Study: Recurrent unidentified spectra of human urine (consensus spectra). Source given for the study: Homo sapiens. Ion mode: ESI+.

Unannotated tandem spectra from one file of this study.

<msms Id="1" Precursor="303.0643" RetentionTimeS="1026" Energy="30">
<MZ>261.042 116.986 98.976 243.031 233.085 157.017 275.096 115.007 260.058 134.997 235.064 56.965 242.048 175.028 133.017 205.054 225.021 180.102 217.054 251.095 84.960 187.005 257.129 235.101 178.227 284.058 293.106 279.053</MZ>
<ab>100 38 38 26 23 23 20 17 16 16 14 12 12 11 11 9 9 8 7 7 6 5 5 5 5 4 3 3</ab>
</msms>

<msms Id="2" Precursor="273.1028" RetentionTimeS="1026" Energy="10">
<MZ>273.101 181.085 237.148 245.068 163.074 255.158 250.900 230.096 59.021 219.137 232.063 241.867 251.818 225.954 60.049 230.909 196.129 188.150 53.986 209.154</MZ>
<ab>100 5 5 4 4 3 3 3 2 2 2 2 2 2 2 2 2 1 1 1</ab>
</msms>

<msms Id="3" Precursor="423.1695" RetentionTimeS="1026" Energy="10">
<MZ>423.168 189.124 363.113 400.104 217.042 335.118 412.143 154.996 220.042 400.998 247.095 399.993 274.944 268.233</MZ>
<ab>100 21 8 7 4 3 2 2 2 2 2 2 2 2</ab>
</msms>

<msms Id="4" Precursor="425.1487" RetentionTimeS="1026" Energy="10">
<MZ>425.147 249.112 384.078 402.089 249.148 255.055 88.995 211.132 393.331 104.912 264.031 399.900 106.978 356.308 53.038 329.228</MZ>
<ab>100 9 5 4 3 3 3 3 3 3 3 3 2 2 2 2</ab>
</msms>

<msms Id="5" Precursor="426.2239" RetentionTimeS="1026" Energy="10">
<MZ>426.223 241.118 250.090 283.129 403.127 408.213 265.767 252.748 279.232 105.127 95.964 308.850 150.914 76.897 177.110</MZ>
<ab>100 12 4 4 3 2 2 2 2 2 2 2 2 1 1</ab>
</msms>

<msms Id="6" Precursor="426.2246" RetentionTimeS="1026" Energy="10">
<MZ>426.224 241.119 403.128 366.094 250.090 239.161 305.185 297.098 408.215 268.100 387.402 151.867 67.978 109.002 58.933</MZ>
<ab>100 9 5 4 3 3 3 3 2 2 2 2 1 1 1</ab>
</msms>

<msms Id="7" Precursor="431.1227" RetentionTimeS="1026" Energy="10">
<MZ>431.121 403.128 385.116 343.025 178.225 371.040 255.156 224.060 390.015 220.105 238.114 406.706 94.079 164.175 111.073</MZ>
<ab>100 19 4 4 3 2 2 2 1 1 1 1 1 1 1</ab>
</msms>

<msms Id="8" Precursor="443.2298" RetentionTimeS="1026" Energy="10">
<MZ>443.229 267.121 293.921 350.349 181.923 347.224 131.161 272.769 336.868 109.000 144.878</MZ>
<ab>100 7 4 3 3 3 3 3 3 2 2</ab>
</msms>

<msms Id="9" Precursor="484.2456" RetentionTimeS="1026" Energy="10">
<MZ>484.245 176.071 443.103 309.181 178.228 237.880 459.748 105.910 203.146 328.145 386.724 461.113 83.949 359.160 157.017 176.141 133.074 282.256</MZ>
<ab>100 77 22 19 5 4 4 4 4 4 4 4 4 4 3 3 3 3</ab>
</msms>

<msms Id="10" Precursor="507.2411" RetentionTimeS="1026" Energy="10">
<MZ>507.240 331.173 330.169 331.209 353.851 366.858 280.982 504.201 273.822 271.778 380.118 64.054 455.898 94.126 221.756 168.017 197.839 242.779 53.083 365.198 58.035 168.856</MZ>
<ab>100 16 4 4 2 2 2 1 1 1 1 1 1 1 1 1 1 1 1 1 1 1</ab>
</msms>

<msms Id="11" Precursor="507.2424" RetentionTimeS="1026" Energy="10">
<MZ>507.241 178.227 331.210 172.040 140.163 484.177 87.882 263.074 267.062 357.058 83.059 60.977 209.127 103.884 111.066</MZ>
<ab>100 8 4 3 3 3 3 2 2 2 2 2 2 2 2</ab>
</msms>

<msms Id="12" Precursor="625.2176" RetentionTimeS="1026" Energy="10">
<MZ>437.112 377.091 625.215 178.226 50.931 488.828 255.860 80.879 375.708 461.290 381.711 443.704 516.248 127.054 352.425 381.457 177.852 83.030 98.034 350.789 370.685 53.072</MZ>
<ab>100 15 13 7 5 5 5 5 5 5 4 4 4 4 4 4 4 4 4 3 2 2</ab>
</msms>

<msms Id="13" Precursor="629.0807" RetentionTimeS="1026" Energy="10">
<MZ>629.080 481.549 482.051 296.071 429.116 423.898 349.121 318.052 226.143 82.988 364.148 514.538 283.741 521.404 244.101 102.068 257.796 377.133 355.355 168.924 276.848 217.016 624.346 222.264 389.803 109.982</MZ>
<ab>100 19 6 3 1 1 1 1 1 1 1 1 1 1 1 1 1 1 1 1 1 1 1 1 1 1</ab>
</msms>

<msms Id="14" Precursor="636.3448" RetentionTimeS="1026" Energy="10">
<MZ>636.344 235.118 619.319 103.039 524.880 202.219 323.172 90.121 224.193 228.977 73.079 212.056 518.385 601.079 213.759 240.220 90.018 121.040</MZ>
<ab>100 9 9 7 4 4 4 4 4 4 4 4 4 3 3 3 3 3</ab>
</msms>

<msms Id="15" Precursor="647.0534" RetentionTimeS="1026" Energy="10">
<MZ>647.053 178.226 296.071 355.981 124.990 631.512 426.765 631.454 318.053 495.306 251.059 178.074 92.022 345.159 88.112 234.915 348.067 347.776 220.195 444.858 174.926 374.216</MZ>
<ab>100 6 5 2 2 2 2 2 2 2 2 2 2 2 2 2 2 2 2 2 1 1</ab>
</msms>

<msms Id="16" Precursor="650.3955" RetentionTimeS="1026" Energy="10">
<MZ>650.396 605.338 103.038 133.085 177.111 235.117 89.059 606.339</MZ>
<ab>100 11 5 4 3 3 2 1</ab>
</msms>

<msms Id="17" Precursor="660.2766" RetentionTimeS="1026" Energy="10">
<MZ>484.244 176.071 309.179 484.203 323.932 257.737 280.717 141.866 637.251 221.087 114.070 133.995 625.027 444.019 173.006 260.084 444.457 190.981 221.012 179.199 596.001 66.968 52.997 65.071 62.062</MZ>
<ab>100 14 6 4 4 4 3 3 3 3 3 3 3 3 3 3 3 3 3 2 2 2 2 2 2</ab>
</msms>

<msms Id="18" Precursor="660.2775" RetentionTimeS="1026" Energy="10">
<MZ>484.245 176.071 248.174 456.084 309.181 568.807 648.083 206.166 191.110 265.862 154.026 97.088 379.911 109.039 170.988 132.085</MZ>
<ab>100 13 4 4 4 3 3 3 3 3 3 3 3 2 2 2</ab>
</msms>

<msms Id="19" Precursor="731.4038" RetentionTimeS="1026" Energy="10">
<MZ>731.403 492.980 247.873 665.203 408.960 713.313 515.454 80.961 124.891 549.215 571.634 386.417 60.032 227.773 418.113</MZ>
<ab>100 7 7 7 6 6 6 6 6 6 6 5 4 3 3</ab>
</msms>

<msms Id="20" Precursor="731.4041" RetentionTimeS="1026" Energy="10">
<MZ>731.403 391.334 96.085 541.663 366.209 691.044 214.188 462.354 656.756 56.068 285.142 64.039</MZ>
<ab>100 7 7 7 7 7 6 6 6 6 6 3</ab>
</msms>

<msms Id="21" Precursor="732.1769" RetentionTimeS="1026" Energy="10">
<MZ>437.112 377.091 333.101 419.101 416.142 439.938 144.872 315.046 725.727 638.059 50.067 124.884 296.068 425.442 569.826 91.128 120.016</MZ>
<ab>100 28 5 3 2 2 2 2 2 2 2 2 2 1 1 1 1</ab>
</msms>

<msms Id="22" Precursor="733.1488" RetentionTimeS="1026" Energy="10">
<MZ>437.113 377.091 733.148 341.008 178.225 333.102 437.078 419.104 129.910 178.804 201.189 180.895 367.447 249.072 576.702 604.633 447.489 166.050 324.329 207.081 419.919 276.826 222.192 69.943 377.118 316.687</MZ>
<ab>100 68 38 26 11 8 7 6 5 5 5 5 5 5 4 4 4 4 4 4 4 4 3 3 3 2</ab>
</msms>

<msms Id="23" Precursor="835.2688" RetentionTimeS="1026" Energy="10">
<MZ>437.112 377.092 443.129 455.084 419.101 373.997 373.903 557.539 287.125 564.739 458.768 653.862 231.781 318.052 740.471 74.976 668.877 784.237 427.133 116.064 436.985 820.542 262.724 267.962</MZ>
<ab>100 17 4 2 2 2 2 1 1 1 1 1 1 1 1 1 1 1 1 1 1 1 1 1</ab>
</msms>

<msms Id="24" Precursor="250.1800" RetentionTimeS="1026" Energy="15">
<MZ>58.065 250.179 227.059 227.021 245.070 226.919 227.095 209.012 207.982 208.954 189.971 209.048 208.944 232.108 204.819 232.096 98.052 226.970 226.019 145.941 232.132 227.927 81.065</MZ>
<ab>100 86 47 27 18 11 11 9 8 8 7 7 7 6 6 6 5 5 5 5 5 4 3</ab>
</msms>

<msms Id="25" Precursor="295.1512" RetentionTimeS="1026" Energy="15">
<MZ>295.152 272.046 277.143 178.225 267.052 272.881 259.133 98.987 181.876 240.009 210.029 54.992 267.114 249.091 282.230 83.872 253.038 93.960 173.170 115.972 267.803 187.785 267.818 192.191 196.078 65.002</MZ>
<ab>100 6 3 3 2 2 2 2 1 1 1 1 1 1 1 1 1 1 1 1 1 1 1 1 1 1</ab>
</msms>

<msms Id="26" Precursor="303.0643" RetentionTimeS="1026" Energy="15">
<MZ>303.064 261.042 275.096 293.106 243.031 260.058 178.226 242.047 157.017 180.102 235.064 238.872 285.053 280.039 257.227 257.129 263.097 285.185 233.085 280.094 175.028 283.087 217.053 256.882 98.976 221.154 239.059 285.152</MZ>
<ab>100 86 66 17 16 13 11 10 9 8 7 5 5 5 5 5 5 4 4 4 3 3 3 3 3 3 3 2</ab>
</msms>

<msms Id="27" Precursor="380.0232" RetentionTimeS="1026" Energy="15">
<MZ>352.028 370.039 380.023 375.044 274.006 334.017 169.122 136.048 366.043 357.078 187.133 195.065</MZ>
<ab>100 25 14 11 5 4 2 1 1 1 1 1</ab>
</msms>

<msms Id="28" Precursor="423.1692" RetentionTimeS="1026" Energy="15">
<MZ>189.124 423.169 217.042 363.112 247.094 335.117 400.106 187.108 405.119 307.122 171.081 400.998 132.175 142.148 62.928 266.093 242.073 83.038</MZ>
<ab>100 96 29 15 8 7 6 6 4 4 3 3 3 3 3 3 2 2</ab>
</msms>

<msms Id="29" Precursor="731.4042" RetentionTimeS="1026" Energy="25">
<MZ>731.404 577.419 146.981 622.889 92.964 632.240 212.023 628.004 213.074 199.235 393.196 65.912 80.932</MZ>
<ab>100 7 6 6 6 6 5 5 5 4 3 3 3</ab>
</msms>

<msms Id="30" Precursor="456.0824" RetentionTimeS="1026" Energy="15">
<MZ>322.062 396.062 352.072 264.020 382.082 254.071 323.074 438.074 280.051 282.030 321.062 280.158 364.071 355.012 288.918 122.096 114.939 202.809 164.158 205.850 216.196 133.969 50.035</MZ>
<ab>100 77 42 39 33 22 21 11 8 8 6 5 5 5 5 5 5 5 5 5 4 4 4</ab>
</msms>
